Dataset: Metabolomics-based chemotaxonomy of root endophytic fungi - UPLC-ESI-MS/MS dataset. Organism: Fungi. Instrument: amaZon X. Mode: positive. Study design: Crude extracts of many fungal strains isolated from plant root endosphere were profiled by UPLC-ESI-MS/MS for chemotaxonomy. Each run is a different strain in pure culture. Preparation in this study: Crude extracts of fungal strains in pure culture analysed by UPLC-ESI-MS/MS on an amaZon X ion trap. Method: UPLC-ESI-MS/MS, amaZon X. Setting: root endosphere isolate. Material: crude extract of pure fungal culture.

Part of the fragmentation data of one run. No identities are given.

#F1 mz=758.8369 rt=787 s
strong (>30%): 501.1971 502.2322 503.1411 504.1171 599.4384 601.3046 671.4190 738.4858 739.3398 740.4572 755.3498 756.4305
medium (5-30%): 480.1336 712.6001

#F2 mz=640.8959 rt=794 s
strong (>30%): 283.1245 284.0865
medium (5-30%): 287.0844 299.0753 325.1781 372.1471 412.9909 414.8345 485.0648 559.1109 561.0843 597.3379 623.1686 639.3826

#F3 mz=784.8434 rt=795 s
strong (>30%): 763.5266 764.5244 765.4796 767.5489
medium (5-30%): 380.0786 599.4523 628.3613 631.2991 649.3033 749.4637 766.5367 779.4929 780.5386 781.5947

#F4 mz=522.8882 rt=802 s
strong (>30%): 270.1965 298.2208
medium (5-30%): 268.1420 271.1393 296.2527 299.2177
weak (<5%): 254.1363 271.2742 356.7090 377.0147 394.2094 419.3423 452.0844 486.9718

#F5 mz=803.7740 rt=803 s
strong (>30%): 271.0541 406.1145 420.0860 638.3992 775.5085
medium (5-30%): 407.1290 421.0574 639.3959 667.3815 760.5176 761.5432 776.5405 785.4884 786.4796

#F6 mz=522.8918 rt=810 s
strong (>30%): 270.1506 298.3438
medium (5-30%): 209.0531 257.0614 268.1907 271.1776 299.2647 324.0536 386.9901 438.9907 444.9590 450.0530 492.1469 504.9900

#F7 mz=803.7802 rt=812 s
strong (>30%): 406.0622 420.0140 784.6115 785.4407 786.4419
medium (5-30%): 407.0524 408.1237 421.1224 621.4082 631.4682 667.3289 704.3238 759.5259 787.3828

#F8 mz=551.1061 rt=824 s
strong (>30%): 298.1853
medium (5-30%): 285.1031 299.2454 479.1211
weak (<5%): 177.0681 189.0802 220.9593 234.9281 256.9597 284.2094 284.7937 296.2234 317.0082 422.9280

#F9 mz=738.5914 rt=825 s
strong (>30%): 456.2143 474.2304 482.2151
medium (5-30%): 236.0152 457.2307 475.2276 483.2270 500.2354 597.3939
weak (<5%): 458.2314 484.1934 501.2217 655.2875 695.2762

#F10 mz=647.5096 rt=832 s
strong (>30%): 645.4152
medium (5-30%): 262.9733 418.9516 419.9840 513.2306 514.1851 565.2094 628.9088 629.4412
weak (<5%): 276.9805 335.1190 390.9515 422.8666 615.3712

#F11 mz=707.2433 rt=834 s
strong (>30%): 607.2164 626.2678 627.3201 663.3150 705.5028
medium (5-30%): 445.0533 551.2339 565.3534 623.0110 623.3016 624.1242 625.3255 661.4166 689.4809

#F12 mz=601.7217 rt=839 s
strong (>30%): 582.4600 583.2787 583.5510
medium (5-30%): 202.1157 283.0876 326.9284 373.0531 517.3348 518.7551 521.2305 557.3030 557.4677 565.4051 585.2446

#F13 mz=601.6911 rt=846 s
strong (>30%): 565.3743 582.4452 583.4144
medium (5-30%): 314.1159 403.0218 415.0769 467.2733 519.1474 520.9825 533.4072 564.4932 566.4592 582.8339 585.3137

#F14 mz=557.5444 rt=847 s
strong (>30%): 176.9593 319.0840 331.9280 361.9839 371.0532 372.0216 373.0844 468.8665 476.9279 500.4926 539.0863 539.2712 541.1808 542.3343

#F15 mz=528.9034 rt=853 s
strong (>30%): 271.2407 358.8971 448.2004
medium (5-30%): 283.8969 361.2716 445.0851 446.0540 446.8065 449.1878 493.0842 509.2327 510.1157 511.2562 527.4001

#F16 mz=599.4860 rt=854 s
strong (>30%): 283.0970 284.0757 299.1469 311.1682 312.1570 373.2719 539.2406 565.4609 582.4006 583.4313 597.2175
medium (5-30%): 227.0219 482.1155 581.1421

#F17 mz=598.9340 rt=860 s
strong (>30%): 311.2980 312.9562 330.9594 370.9810 414.9655 425.1082 501.5540 518.0225 524.2408 532.1156 552.2268 581.3970 582.3383 597.3036

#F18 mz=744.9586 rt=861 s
strong (>30%): 543.2467 601.5270 663.3395 664.3677 675.4083
medium (5-30%): 443.0715 462.9521 489.0884 544.2823 602.4624 607.3220 608.3461 665.4622 676.2986

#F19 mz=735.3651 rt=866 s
strong (>30%): 501.2067 519.2304 653.3026 654.3162
medium (5-30%): 385.1432 386.0319 501.9947 502.2799 517.2081 520.2689 533.1802 635.3037 652.8531 733.5427

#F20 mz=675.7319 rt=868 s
strong (>30%): 264.9263 388.9768 395.2635 418.9684 541.2755 657.3295 659.3971
medium (5-30%): 390.0720 408.8251 481.0538 518.3033 542.2046 604.4281 632.3940

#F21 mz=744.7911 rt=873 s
strong (>30%): 663.3764 664.3675
medium (5-30%): 607.3243 665.3638
weak (<5%): 606.5233 608.1230 608.2998 610.2684 666.2565

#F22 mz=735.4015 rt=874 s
strong (>30%): 733.5432
medium (5-30%): 251.8343 294.0227 456.0972 480.0887 498.2097 561.3343 563.1776 615.3660 647.4280 654.2156 655.3038 663.3970
weak (<5%): 652.0029

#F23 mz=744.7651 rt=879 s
strong (>30%): 663.3566 664.3735
medium (5-30%): 607.4020 608.3057 665.4108
weak (<5%): 495.3970 601.3459 607.0739 607.7476 609.4456 610.3651 663.9898 675.2888 677.3035

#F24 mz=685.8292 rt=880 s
strong (>30%): 621.6157 630.6785 647.5775 653.1571 665.6796 666.6873 667.2220 668.5549 669.2410 683.2448
medium (5-30%): 471.1782 622.4658 666.5108 667.5896

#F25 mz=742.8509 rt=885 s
strong (>30%): 663.4102
medium (5-30%): 607.3038 608.3617 664.3613
weak (<5%): 552.2015 665.4816

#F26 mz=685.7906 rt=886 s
strong (>30%): 640.2651 665.6385 666.6053 683.3156
medium (5-30%): 344.9593 395.2094 604.0997 615.5013 629.6135 638.2719 647.4911 664.5530 667.5533 683.6613

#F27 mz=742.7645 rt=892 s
strong (>30%): 663.3766
medium (5-30%): 607.3112 664.3683
weak (<5%): 551.2722 608.3124 738.4283

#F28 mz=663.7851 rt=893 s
strong (>30%): 551.2051 607.3124
medium (5-30%): 495.1600 496.1247 552.1909 553.2374 608.3043
weak (<5%): 497.1715 549.2107 552.4176 609.1824 609.3686 645.3985

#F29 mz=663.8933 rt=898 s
strong (>30%): 551.2103 552.1675 607.2681 608.3057
medium (5-30%): 495.1248 496.1031 553.1480
weak (<5%): 230.0217 336.9596 411.1190 497.1534 508.0862 609.4223 648.2094

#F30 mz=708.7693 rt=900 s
strong (>30%): 663.3641 664.3531
medium (5-30%): 607.3248 608.3489 665.3998
weak (<5%): 551.2448 552.2546 591.3655 609.3016 641.4770 662.6783

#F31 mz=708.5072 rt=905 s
strong (>30%): 663.3823 664.3555
medium (5-30%): 607.3255 608.2949
weak (<5%): 247.0844 358.0850 551.2101 609.3419 639.4502 640.4604 641.5394 661.4069 665.3579 706.3710

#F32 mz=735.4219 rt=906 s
strong (>30%): 654.3599 733.3927 733.5872
medium (5-30%): 456.2431 498.2721 534.0416 615.3280 651.3193 652.7883 653.3507 654.0580 655.3097 689.4945 716.4282

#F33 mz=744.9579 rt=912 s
strong (>30%): 663.3708 664.3602
medium (5-30%): 607.3130 608.2178 665.3635
weak (<5%): 601.3849 604.3544 690.8658 721.3699 739.9942 740.4276 741.4664 742.5230 743.4001

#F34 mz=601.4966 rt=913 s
strong (>30%): 177.0260 245.9905 300.9613 336.0535 349.0565 414.9792 519.1472 544.3288 555.3062 583.2800 584.3625
medium (5-30%): 298.0530 534.2729 585.3347

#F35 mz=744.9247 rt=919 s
strong (>30%): 663.3701 664.3476
medium (5-30%): 601.3923 607.2969 665.3151 743.3334
weak (<5%): 608.2085 662.7623 666.3874 719.4594 720.8968 741.6393 742.4606 742.7309

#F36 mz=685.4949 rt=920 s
strong (>30%): 502.3165 617.4523 665.5319 683.4561
medium (5-30%): 255.0785 354.9905 428.2095 429.3622 501.1057 515.2263 557.3683 597.1783 640.3591 666.4207

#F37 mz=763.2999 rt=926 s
strong (>30%): 529.2715 547.2832 681.3562 682.3495
medium (5-30%): 413.1439 414.1691 530.2584 545.2754 546.5519 548.2858 683.3329 757.4765
weak (<5%): 531.2559 543.2180

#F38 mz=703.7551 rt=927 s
strong (>30%): 388.9890 418.9047 420.0021 569.3171 570.3000 685.3118
medium (5-30%): 400.8585 478.2092 537.1199 577.0533 623.3278 659.2719 667.5243 673.3156

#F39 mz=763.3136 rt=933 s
strong (>30%): 530.2678 548.3264 621.4897 682.3325 744.4371
medium (5-30%): 483.0843 547.2802 681.3766 681.7897 683.2614 719.3583 743.5833 745.5209 761.3773

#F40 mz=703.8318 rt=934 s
strong (>30%): 503.1949 559.2265 621.3813 685.3301
medium (5-30%): 419.0105 429.0532 439.0561 537.2604 569.3099 576.2445 619.9284 623.3885 634.5578 684.6078

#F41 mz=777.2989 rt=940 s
strong (>30%): 419.0559 419.9700 475.0015 476.1204 649.1783 694.3937 695.2882 695.9487 696.2537 697.1793 708.3864 751.4283
medium (5-30%): 362.9548 720.3655

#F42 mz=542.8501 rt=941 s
strong (>30%): 462.2093
medium (5-30%): 461.2375 461.8410 463.2564 496.4409 497.3360 505.0842
weak (<5%): 284.1145 299.0843 458.9979 464.1489 472.2404 481.8655 508.3032

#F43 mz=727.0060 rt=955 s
strong (>30%): 681.3563
medium (5-30%): 368.1696 561.2777 641.2887 663.4083 664.3695 680.9938 682.1336 682.3837 683.3604
weak (<5%): 543.2499 547.2469 554.5651 650.2405

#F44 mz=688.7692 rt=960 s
strong (>30%): 336.0144 421.0220 460.0217 479.1783 503.1089 515.2100 517.9594 532.7096 586.3978 607.3020 608.1556 609.1199 620.4593 670.6801

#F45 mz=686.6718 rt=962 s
strong (>30%): 459.1187 488.1635 503.1705 515.1510 552.1544 574.7100 583.3348 601.1163 602.9172 607.2205 607.6489 612.4904 613.3967 670.2146

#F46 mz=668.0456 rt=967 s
strong (>30%): 586.3657 587.3048
medium (5-30%): 588.3447
weak (<5%): 530.2697 589.3528 661.3540 663.4187

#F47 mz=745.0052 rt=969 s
strong (>30%): 663.3656 664.3677
medium (5-30%): 601.5511 602.3906 607.2177 607.7220 608.4166 661.8658 665.4089 743.2116 743.4634
weak (<5%): 607.3568 666.3400 741.5889

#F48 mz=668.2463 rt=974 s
strong (>30%): 586.3425 587.3613
medium (5-30%): 588.3569
weak (<5%): 271.9599 585.6783 586.8682 639.4907 649.4598 650.6158

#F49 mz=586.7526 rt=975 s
strong (>30%): 474.1531 475.1494 530.2367 531.2606
medium (5-30%): 476.1050
weak (<5%): 418.0344 507.0955 532.2065 542.1155

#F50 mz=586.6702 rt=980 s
strong (>30%): 474.1270 475.0768 530.2118 531.2604
medium (5-30%): 370.9279 388.9595 412.1177 454.8691 476.1401 502.9290 530.6528 530.8700 584.6157
weak (<5%): 282.9907

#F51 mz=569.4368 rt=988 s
strong (>30%): 257.0535 258.1782 283.0425 311.1212 312.1028 371.0845 419.0532 483.2096 486.9596 550.3351 551.2344 553.2581
medium (5-30%): 354.2093 567.4353

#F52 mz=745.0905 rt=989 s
strong (>30%): 663.3793 664.3803
medium (5-30%): 607.1855 665.3912
weak (<5%): 489.3193 601.3754 602.3883 604.4778 607.3823 608.4547 609.3541 662.5953 700.3339 743.3602

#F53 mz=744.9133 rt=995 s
strong (>30%): 663.3759 664.3906
medium (5-30%): 377.2126 601.5428 602.4842 603.4620 607.3091 608.2067 608.3995 609.3646 661.2295 661.4415 665.3730 729.5618

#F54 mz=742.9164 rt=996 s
strong (>30%): 663.3636 664.3807
medium (5-30%): 601.3863 607.2739 608.1541 665.3184
weak (<5%): 343.8979 602.5629 603.4908 608.3770 609.4218 639.4626 657.2723 741.3297

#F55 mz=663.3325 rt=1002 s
strong (>30%): 496.1196 523.3955 551.2117 552.2681 607.3234 661.3329 661.5434
medium (5-30%): 418.9905 449.1468 495.1245 549.1937 597.1155 608.1597 608.4259

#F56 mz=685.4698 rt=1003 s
strong (>30%): 459.9603 579.3667 602.2964 605.1299 611.2092 617.3664 666.5869 683.3105
medium (5-30%): 312.1785 402.8343 456.1782 639.4561 668.5918 669.3989

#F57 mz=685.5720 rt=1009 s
strong (>30%): 304.8968 404.0217 405.1056 515.2416 581.4594 605.3205 617.4249 619.3035 621.5199 626.3810 648.8600 661.4595 666.6808 683.2097

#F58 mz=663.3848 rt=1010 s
strong (>30%): 551.1344 607.2760 661.4391
medium (5-30%): 269.1830 495.0655 496.0770 523.3297 527.1880 552.1704 572.2548 582.2106 606.8505 608.2162 629.4304

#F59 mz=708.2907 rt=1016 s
strong (>30%): 663.3589
medium (5-30%): 269.0820 322.0218 505.0077 552.1405 565.2930 607.3228 608.2611 627.2308 664.3524 693.3279 694.2614 706.2855
weak (<5%): 653.1664

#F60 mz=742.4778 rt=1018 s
strong (>30%): 600.4337 601.4580 602.4259 663.3339 664.4220
medium (5-30%): 461.1065 463.0544 593.1520 599.4095 603.4259 607.2578 608.1392 661.3305 740.5258

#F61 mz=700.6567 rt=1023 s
strong (>30%): 682.6014 683.6114
medium (5-30%): 664.6345
weak (<5%): 282.1646 386.9592 400.1278 634.4523 646.4367 647.5588 665.4094 665.6470 680.5540 681.7670 684.7335

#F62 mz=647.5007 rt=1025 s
strong (>30%): 441.1075 527.3103 565.4116 591.3469
medium (5-30%): 328.9592 380.0546 385.9857 387.1136 464.3873 478.9281 519.2622 577.6155 628.8347 645.3346

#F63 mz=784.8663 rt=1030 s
strong (>30%): 472.1158 503.1781 565.1469 599.3348 625.4241 682.5725 687.4591 700.5507 724.6489 727.3657 736.8022 740.4722 765.5692 767.6177

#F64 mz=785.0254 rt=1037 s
strong (>30%): 449.1796 504.0256 522.1251 523.0221 557.1147 577.2406 602.4276 642.6158 654.1919 685.0530 709.2095 709.9905 738.5527 766.4846

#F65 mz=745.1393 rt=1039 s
strong (>30%): 603.4740 604.4594
medium (5-30%): 602.4208 605.4724 664.5128 665.2723
weak (<5%): 336.9040 462.8985 505.4552 527.3680 568.2726 601.6469 634.0918 663.1850

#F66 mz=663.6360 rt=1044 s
strong (>30%): 551.1391 552.1972 607.2277
medium (5-30%): 335.8655 409.1487 495.0530 496.1017 497.0562 523.4915 553.1155 565.3689 582.5214 608.2160 608.4816

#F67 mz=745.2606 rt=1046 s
strong (>30%): 602.5938 603.4064 604.4304
medium (5-30%): 489.2091 518.1472 546.9227 603.6119 603.9637 605.1469 605.4882 615.6785 661.8035 708.3657 728.5532

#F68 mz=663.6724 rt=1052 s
strong (>30%): 495.1390 551.2081 607.2549 608.3707
medium (5-30%): 495.9486 543.2805 549.3718 550.0542 552.2299 553.2646 646.2095 647.3724
weak (<5%): 524.3969 553.8043

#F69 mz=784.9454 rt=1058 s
strong (>30%): 457.0532 499.0532 512.1152 515.1155 656.4598 692.9595 698.3658 722.4908 727.3345 728.7667 743.5530
medium (5-30%): 511.1464 513.1156 767.6472

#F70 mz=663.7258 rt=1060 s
strong (>30%): 551.2880 552.1569 607.2047 607.4110 608.2775
medium (5-30%): 335.9875 495.0687 496.0721 536.7149 544.4594 553.2985 647.2829
weak (<5%): 238.7728 381.7714

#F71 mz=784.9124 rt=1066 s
strong (>30%): 497.3342 625.6155 704.1637 733.6854 740.0577
medium (5-30%): 282.0217 587.2088 706.7396 739.7099 765.5220 768.5214
weak (<5%): 551.7612

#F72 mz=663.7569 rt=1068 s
strong (>30%): 551.1703 552.2213 607.2452
medium (5-30%): 449.0219 495.0171 543.2075 549.1345 552.5627 553.2915 608.2637 609.3618 634.6159 647.5325 648.2409

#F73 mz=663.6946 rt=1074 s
strong (>30%): 551.1687 607.2865 608.2347
medium (5-30%): 477.0224 495.1123 496.1565 497.2072 544.4284 552.2781 603.3226 605.1954 607.0164 618.9907 647.4113

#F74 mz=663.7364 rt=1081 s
strong (>30%): 551.1382 552.2963 607.2574 608.2532
medium (5-30%): 334.8972 494.9118 496.0273 549.3655 550.0970 552.0842 552.7471 553.0922 607.7148 648.3400

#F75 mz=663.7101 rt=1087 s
strong (>30%): 551.2861 552.1837 607.3258 608.2606
medium (5-30%): 333.8655 495.0811 496.1455 550.1787 553.1481 583.7722 606.5884 606.9982 647.3080
weak (<5%): 648.4599

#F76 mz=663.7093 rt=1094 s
strong (>30%): 551.1921 552.2677 607.2896
medium (5-30%): 300.8655 418.0252 440.3032 493.2110 495.1900 496.0021 550.9299 607.9312 642.4912 647.3312 647.5265

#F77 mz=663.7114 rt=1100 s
strong (>30%): 495.1197 551.1686 552.3252 607.2361
medium (5-30%): 384.2721 496.0509 551.8652 553.2223 607.4773 608.3981 609.2747 626.1789 647.5157 648.3344
